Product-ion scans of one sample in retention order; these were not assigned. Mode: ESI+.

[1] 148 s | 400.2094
223.157	100.0
110.072	95.6
129.103	52.1
133.972	51.7
86.098	47.6
199.059	40.1
224.157	39.0
115.959	37.9
178.136	34.6
163.076	31.6
84.081	28.2

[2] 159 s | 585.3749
585.375	100.0
202.109	32.8
102.092	28.4
385.268	10.4
284.185	9.7
184.170	7.6
302.195	7.1
123.116	4.9
128.109	4.2
203.112	3.6
228.123	3.1
129.107	3.1
467.348	3.0
402.199	2.7

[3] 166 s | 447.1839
447.183	100.0
120.083	12.4
129.105	8.5
86.098	6.4
197.104	4.9
84.083	4.5

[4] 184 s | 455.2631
455.265	100.0
129.103	5.8
155.076	3.0

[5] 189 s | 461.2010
461.200	100.0
459.185	52.4
110.072	4.6
136.077	2.1
84.082	2.0

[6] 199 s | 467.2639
467.262	100.0
465.231	67.8
382.212	29.1
383.214	7.9
129.102	6.8
302.153	5.9
155.072	4.0
124.077	3.7

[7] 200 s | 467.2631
467.263	100.0
465.231	56.0
136.078	5.0
302.147	3.7
382.211	3.7
120.081	3.6
86.098	2.4

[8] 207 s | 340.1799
181.038	100.0
337.666	100.0
278.104	82.0

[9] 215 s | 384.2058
384.205	100.0
381.703	16.2
89.063	14.4
133.087	13.0
202.110	13.0
297.157	9.6
207.054	9.3
313.206	9.2
331.225	8.7
123.120	8.0

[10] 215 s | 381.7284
251.079	100.0
133.088	83.9
277.099	74.2
207.057	58.1
359.187	56.1
218.100	55.2
331.219	50.4
202.110	45.6
233.072	35.1
177.117	31.1
315.153	31.1
365.146	30.6

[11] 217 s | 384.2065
205.133	100.0
156.142	26.9
183.151	26.1
178.122	11.5
331.221	9.9
184.152	6.5
381.686	4.4

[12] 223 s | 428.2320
428.233	100.0
425.724	25.0
425.222	16.5
207.055	12.0
89.061	9.8
133.089	8.5
321.134	7.8
177.112	7.1
202.111	6.2
196.085	5.8
240.118	4.7

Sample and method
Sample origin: Mus musculus
Instrument: impact
Preparation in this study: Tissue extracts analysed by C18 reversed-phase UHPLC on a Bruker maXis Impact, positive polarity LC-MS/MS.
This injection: material: vagina; method: C18 RP-UHPLC positive maXis Impact; treatment: Trichomonas colonization
